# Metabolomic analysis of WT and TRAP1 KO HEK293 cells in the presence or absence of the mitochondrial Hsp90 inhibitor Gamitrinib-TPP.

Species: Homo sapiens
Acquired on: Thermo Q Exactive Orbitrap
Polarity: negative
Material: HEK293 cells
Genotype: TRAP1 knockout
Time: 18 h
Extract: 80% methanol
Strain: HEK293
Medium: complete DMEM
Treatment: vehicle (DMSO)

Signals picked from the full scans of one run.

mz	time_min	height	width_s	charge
607.074	8.80	2.7e4	15	-
185.994	8.82	3.1e5	24	-
232.020	8.82	1.9e5	23	-
374.045	8.82	1.6e5	25	1
314.024	8.82	1.3e5	24	-
368.028	8.82	6.8e4	24	-
190.015	8.82	4.0e4	175	-
450.031	8.82	3.2e4	13	-
519.052	8.82	2.9e4	8	-
287.987	8.82	2.7e4	10	-
196.023	8.84	1.1e5	23	-
272.013	8.84	6.1e4	24	-
396.026	8.84	4.7e4	14	-
352.050	8.84	2.6e4	9	-
131.010	8.84	2.4e4	8	-
212.018	8.86	7.7e4	17	-
142.975	8.86	4.9e4	85	-
379.978	8.86	4.0e4	8	-
253.050	8.86	3.9e4	9	-
141.030	8.88	1.5e5	50	-
141.024	8.88	3.0e4	12	-
297.070	8.90	1.1e5	9	-
336.899	8.90	3.1e4	18	-
538.051	8.90	2.6e4	8	-
126.905	8.95	2.8e5	27	-
302.948	8.95	3.4e4	16	-
244.982	8.95	2.9e4	16	-
368.977	8.97	3.6e4	13	-
313.931	8.97	2.4e4	10	-
187.072	8.99	2.6e5	17	-
545.015	9.01	2.8e4	10	-
426.961	9.01	2.4e4	16	-
144.030	9.03	2.1e5	28	-
135.045	9.03	8.8e4	9	-
218.006	9.03	8.4e4	186	-
256.996	9.03	2.7e4	17	-
153.017	9.06	1.2e5	23	-
180.034	9.06	1.1e5	15	-
185.057	9.06	3.1e4	37	-
220.996	9.06	2.8e4	162	-
149.061	9.06	2.4e4	98	-
168.028	9.08	6.5e4	20	-
343.062	9.08	4.5e4	23	-
115.023	9.08	3.6e4	81	-
265.031	9.08	3.2e4	14	-
181.061	9.08	2.4e4	14	-
283.029	9.10	2.3e5	29	1
310.052	9.10	9.3e4	14	-
282.034	9.10	4.8e4	21	-
250.031	9.10	4.4e4	16	-
201.113	9.10	4.1e4	77	-
84.045	9.10	3.2e4	15	-
347.034	9.10	2.6e4	11	-
324.094	9.10	2.3e4	10	-
216.036	9.12	2.1e5	24	-
261.059	9.12	1.2e5	23	-
146.040	9.12	1.1e5	15	-
146.051	9.12	7.8e4	14	-
171.027	9.12	7.0e4	19	-
361.007	9.12	5.5e4	24	-
206.103	9.12	4.0e4	16	-
392.055	9.12	3.4e4	16	-
146.036	9.12	3.2e4	24	-
146.092	9.12	3.0e4	14	-
192.959	9.12	2.9e4	65	-
366.109	9.12	2.8e4	14	-
321.080	9.12	2.5e4	18	-
143.035	9.14	3.1e5	24	-
74.025	9.14	2.8e5	16	-
231.023	9.14	1.5e5	16	-
278.124	9.14	9.0e4	14	-
141.011	9.14	8.6e4	18	-
315.081	9.14	8.2e4	11	-
104.035	9.14	6.8e4	15	-
204.004	9.14	6.6e4	18	-
302.122	9.14	5.9e4	14	-
89.021	9.14	4.4e4	54	-
183.027	9.14	4.1e4	18	-
225.062	9.14	3.1e4	28	-
215.022	9.14	2.6e4	20	-
71.014	9.16	1.9e5	24	-
367.105	9.16	1.1e5	14	-
349.102	9.16	1.1e5	10	-
239.077	9.16	1.0e5	23	-
147.043	9.16	7.1e4	11	-
203.067	9.16	7.0e4	14	-
300.025	9.16	3.9e4	19	-
235.020	9.16	3.7e4	21	-
320.011	9.18	1.8e5	20	1
366.055	9.18	1.2e5	20	-
426.076	9.18	1.1e5	20	-
405.104	9.18	1.1e5	14	1
202.987	9.18	8.0e4	142	-
163.040	9.18	6.6e4	20	-
176.002	9.18	6.1e4	23	-
256.094	9.18	5.0e4	11	-
341.172	9.18	4.2e4	11	-
487.108	9.18	3.4e4	15	-
431.105	9.18	3.0e4	10	-
217.036	9.18	2.9e4	25	-
217.038	9.18	2.8e4	19	-
330.058	9.18	2.6e4	19	-
95.014	9.18	2.5e4	19	-
70.030	9.18	2.3e4	16	-
284.052	9.20	1.6e5	20	-
149.045	9.20	7.9e4	27	-
448.058	9.20	6.7e4	20	-
265.044	9.20	5.6e4	18	-
423.175	9.20	4.4e4	10	-
420.059	9.20	4.3e4	19	-
338.056	9.20	4.1e4	19	-
182.071	9.20	3.8e4	18	-
146.054	9.20	3.5e4	19	-
399.096	9.20	3.4e4	11	-
240.022	9.20	3.2e4	18	-
464.031	9.20	2.7e4	18	-
144.039	9.20	2.4e4	24	-
148.015	9.20	2.3e4	48	-
150.020	9.20	2.3e4	27	-
383.123	9.22	2.2e5	12	1
202.049	9.22	8.1e4	19	-
248.054	9.22	5.4e4	18	-
421.078	9.22	3.0e4	12	-
162.049	9.22	2.7e4	16	-
215.044	9.22	2.3e4	10	-
189.041	9.24	2.2e5	15	1
278.044	9.24	8.6e4	19	-
276.054	9.24	7.0e4	19	-
354.032	9.24	6.1e4	15	-
142.026	9.24	4.3e4	31	-
124.991	9.26	1.3e5	19	-
238.025	9.26	1.0e5	19	-
360.047	9.26	6.4e4	16	-
114.031	9.26	5.4e4	23	-
382.029	9.26	5.0e4	19	-
345.076	9.26	4.6e4	28	-
187.010	9.26	3.8e4	49	-
320.028	9.26	3.5e4	18	-
171.078	9.26	3.1e4	22	-
150.056	9.26	2.9e4	45	-
502.062	9.26	2.5e4	15	-
508.080	9.28	3.8e4	20	-
530.061	9.28	2.9e4	23	-
324.044	9.28	2.7e4	18	-
140.010	9.28	2.6e4	67	-
367.058	9.28	2.5e4	14	-
360.093	9.28	2.3e4	8	-
97.004	9.31	2.8e4	53	-
270.935	9.31	2.5e4	56	-
135.045	9.33	9.8e4	25	-
244.985	9.33	3.0e4	22	-
421.002	9.33	2.5e4	45	-
545.015	9.35	2.6e4	34	-
239.040	9.37	1.0e5	16	-
321.043	9.37	4.8e4	16	-
175.072	9.37	2.9e4	14	-
215.067	9.37	2.7e4	13	-
155.046	9.39	1.7e5	23	-
381.009	9.39	9.5e4	71	-
362.146	9.39	3.1e4	13	-
155.947	9.44	3.1e4	28	-
233.078	9.44	2.7e4	8	-
256.996	9.44	2.6e4	17	-
128.040	9.44	2.5e4	24	-
174.955	9.46	2.1e5	34	-
234.922	9.46	3.6e4	20	-
99.006	9.48	2.7e5	64	-
157.025	9.48	1.7e5	16	-
124.004	9.48	8.5e4	7	-
233.978	9.48	6.0e4	36	-
174.962	9.48	5.7e4	25	-
142.996	9.48	5.6e4	26	-
276.932	9.48	2.8e4	25	-
211.931	9.48	2.7e4	28	-
216.046	9.48	2.6e4	16	-
192.034	9.50	1.1e5	19	-
168.078	9.50	6.6e4	15	-
463.012	9.50	6.3e4	41	-
314.928	9.50	4.0e4	28	-
236.992	9.50	3.3e4	61	-
418.902	9.50	2.8e4	24	-
132.954	9.50	2.5e4	30	-
163.061	9.50	2.4e4	17	-
172.965	9.50	2.4e4	12	-
237.951	9.50	2.4e4	15	-
214.049	9.53	7.8e4	16	-
285.046	9.53	7.3e4	16	-
292.946	9.53	6.7e4	28	-
344.958	9.53	5.5e4	42	-
236.953	9.53	3.4e4	21	-
302.948	9.53	3.3e4	39	-
314.982	9.53	3.1e4	30	-
340.924	9.53	3.0e4	25	-
371.137	9.53	2.9e4	12	-
172.950	9.53	2.3e4	21	-
232.925	9.55	3.1e5	26	-
246.981	9.55	2.4e5	44	1
244.067	9.55	2.2e5	16	1
254.961	9.55	1.6e5	60	-
328.984	9.55	1.2e5	47	-
102.056	9.55	8.6e4	32	-
234.976	9.55	5.6e4	31	-
178.072	9.55	5.6e4	19	-
220.945	9.55	5.1e4	29	-
323.096	9.55	4.2e4	13	-
551.032	9.55	2.5e4	24	-
181.010	9.57	1.7e5	33	-
241.093	9.57	1.7e5	17	-
286.912	9.57	1.2e5	26	-
173.093	9.57	1.0e5	15	-
173.057	9.57	7.3e4	16	-
145.062	9.57	5.9e4	15	-
368.977	9.57	5.3e4	39	-
209.067	9.57	3.3e4	24	-
227.077	9.57	3.2e4	15	-
270.943	9.57	2.7e4	25	-
137.941	9.57	2.4e4	21	-
102.031	9.57	2.3e4	83	-
154.947	9.59	2.6e5	34	-
143.991	9.59	1.3e5	43	-
313.931	9.59	9.4e4	20	-
286.974	9.59	8.4e4	41	-
262.955	9.59	8.4e4	33	-
181.064	9.59	3.9e4	13	-
220.049	9.59	3.3e4	17	-
248.973	9.59	3.3e4	25	-
246.109	9.59	2.7e4	12	-
210.932	9.61	2.7e5	33	-
194.906	9.61	1.4e5	34	-
204.971	9.61	1.1e5	35	-
209.934	9.61	7.0e4	30	-
288.909	9.61	5.9e4	21	-
310.902	9.61	5.9e4	19	-
278.987	9.61	5.3e4	41	-
233.924	9.61	5.0e4	24	-
218.963	9.61	4.3e4	34	-
336.899	9.61	4.2e4	31	-
142.025	9.61	3.6e4	11	-
450.980	9.61	2.6e4	24	-
287.912	9.61	2.6e4	20	-
292.892	9.61	2.5e4	20	-
205.083	9.64	3.3e4	11	-
195.906	9.64	2.5e4	25	-
76.970	9.64	2.4e4	28	-
426.961	9.66	3.7e4	38	-
362.982	9.66	2.8e4	35	-
336.964	9.68	5.0e4	39	-
352.947	9.68	3.2e4	34	-
188.101	9.70	3.1e4	33	-
122.033	9.70	3.1e4	50	-
369.121	9.70	2.9e4	12	-
179.044	9.72	5.1e4	33	-
119.031	9.72	3.6e4	221	-
222.135	9.75	9.8e4	29	-
365.032	9.75	7.5e4	44	-
206.067	9.75	3.7e4	12	-
187.098	9.77	3.0e5	38	-
105.019	9.77	2.3e5	96	-
263.013	9.77	2.1e5	47	-
175.072	9.77	7.9e4	13	-
443.010	9.77	4.4e4	18	-
358.946	9.77	3.3e4	33	-
156.041	9.77	2.4e4	35	-
299.006	9.79	1.8e5	71	-
403.000	9.79	9.0e4	36	-
383.115	9.79	8.3e4	16	-
198.976	9.79	6.0e4	24	-
137.987	9.79	5.8e4	36	-
360.990	9.79	5.4e4	44	-
447.035	9.79	3.6e4	47	-
181.029	9.81	2.1e5	12	-
135.045	9.81	1.1e5	9	-
141.011	9.81	9.7e4	50	-
280.978	9.81	4.4e4	35	-
492.991	9.81	3.8e4	34	-
282.958	9.81	3.5e4	29	-
139.999	9.81	3.0e4	75	-
96.988	9.81	2.9e4	25	-
140.973	9.81	2.9e4	91	-
200.973	9.81	2.6e4	8	-
321.069	9.81	2.6e4	21	-
387.026	9.83	2.6e5	41	-
345.016	9.83	1.7e5	40	-
201.038	9.83	1.5e5	26	-
427.019	9.83	5.9e4	41	-
252.066	9.83	4.6e4	13	-
119.031	9.83	3.5e4	9	-
352.105	9.83	3.4e4	44	-
469.029	9.85	8.9e4	39	-
141.013	9.85	8.0e4	51	-
215.115	9.85	4.6e4	12	-
328.045	9.85	4.5e4	12	-
179.119	9.85	4.3e4	12	-
485.003	9.85	3.7e4	37	-
152.002	9.85	3.1e4	15	-
277.129	9.85	2.9e4	9	-
141.062	9.85	2.9e4	19	-
253.031	9.85	2.9e4	15	-
238.994	9.88	1.5e5	22	-
277.033	9.88	1.3e5	42	-
246.042	9.88	1.2e5	13	-
119.039	9.88	4.6e4	30	-
168.030	9.88	4.4e4	39	-
525.014	9.88	3.3e4	9	-
283.041	9.88	3.1e4	19	-
136.007	9.88	2.9e4	120	-
425.066	9.88	2.7e4	8	-
116.973	9.90	3.0e5	72	-
320.997	9.90	1.7e5	22	-
403.083	9.90	1.5e5	22	-
179.064	9.90	1.4e5	21	-
171.027	9.90	1.2e5	23	-
449.108	9.90	6.5e4	15	-
235.020	9.90	4.3e4	23	-
291.008	9.90	4.2e4	47	-
419.057	9.90	4.0e4	20	-
298.990	9.90	3.9e4	17	-
442.993	9.90	3.7e4	39	-
86.033	9.90	3.6e4	16	-
171.041	9.90	3.6e4	78	-
96.020	9.90	2.6e4	12	-
104.035	9.90	2.5e4	28	-
118.970	9.92	1.1e5	52	-
178.973	9.92	1.0e5	19	-
337.054	9.92	9.2e4	24	-
410.988	9.92	7.6e4	41	-
343.062	9.92	7.5e4	21	-
209.004	9.92	6.7e4	47	-
214.950	9.92	5.7e4	29	-
119.030	9.92	5.1e4	24	-
142.026	9.92	4.3e4	17	-
89.007	9.92	4.0e4	22	-
383.065	9.92	4.0e4	19	-
84.009	9.92	3.2e4	14	-
137.941	9.92	2.7e4	13	-
153.947	9.92	2.7e4	35	-
217.012	9.92	2.5e4	15	-
285.083	9.94	2.9e5	14	1
153.017	9.94	2.5e5	23	-
243.055	9.94	2.0e5	41	1
124.004	9.94	9.9e4	29	-
307.084	9.94	5.8e4	19	-
239.023	9.94	4.4e4	24	-
215.016	9.94	4.4e4	20	-
166.054	9.94	4.4e4	61	-
299.098	9.94	3.5e4	23	-
88.988	9.94	3.5e4	17	-
244.983	9.94	3.3e4	51	-
531.111	9.94	2.5e4	12	-
245.002	9.94	2.4e4	6	-
215.044	9.96	1.9e5	29	-
215.022	9.96	1.7e5	41	-
222.044	9.96	1.6e5	12	-
179.048	9.96	1.6e5	18	-
211.040	9.96	6.3e4	10	-
243.049	9.96	4.9e4	25	-
293.069	9.96	3.3e4	8	-
162.031	9.96	3.0e4	34	-
404.087	9.96	2.6e4	13	-
186.077	9.96	2.4e4	11	-
339.200	9.96	2.4e4	15	-
215.041	9.98	1.6e5	15	-
116.929	9.98	1.2e5	58	-
219.034	9.98	1.1e5	25	-
215.047	9.98	7.8e4	15	-
402.108	9.98	7.7e4	15	-
179.067	9.98	6.8e4	15	-
258.982	9.98	4.6e4	25	-
114.936	9.98	3.5e4	11	-
361.124	9.98	2.7e4	19	-
144.981	9.98	2.6e4	15	-
148.015	9.98	2.4e4	14	-
458.075	10.00	7.8e4	11	-
217.019	10.00	5.3e4	21	-
398.053	10.00	4.6e4	10	-
93.009	10.00	3.2e4	20	-
294.057	10.00	3.1e4	5	-
217.108	10.00	2.5e4	24	-
159.103	10.00	2.4e4	6	-
97.004	10.00	2.4e4	11	-
316.050	10.02	1.1e5	13	-
212.055	10.02	1.0e5	13	-
132.038	10.02	7.8e4	38	-
288.051	10.02	6.2e4	13	-
408.162	10.02	5.5e4	11	-
311.169	10.02	4.8e4	46	-
332.024	10.02	4.5e4	10	-
268.067	10.02	4.1e4	26	-
282.083	10.02	3.0e4	6	-
101.021	10.02	2.9e4	28	-
376.071	10.04	2.1e5	11	-
121.039	10.04	8.0e4	47	-
370.055	10.04	4.7e4	12	-
414.111	10.04	4.4e4	6	-
215.117	10.04	4.4e4	28	-
274.040	10.04	4.3e4	11	-
175.061	10.04	2.7e4	11	-
144.041	10.04	2.6e4	19	-
161.053	10.04	2.5e4	16	-
215.024	10.06	1.6e5	24	-
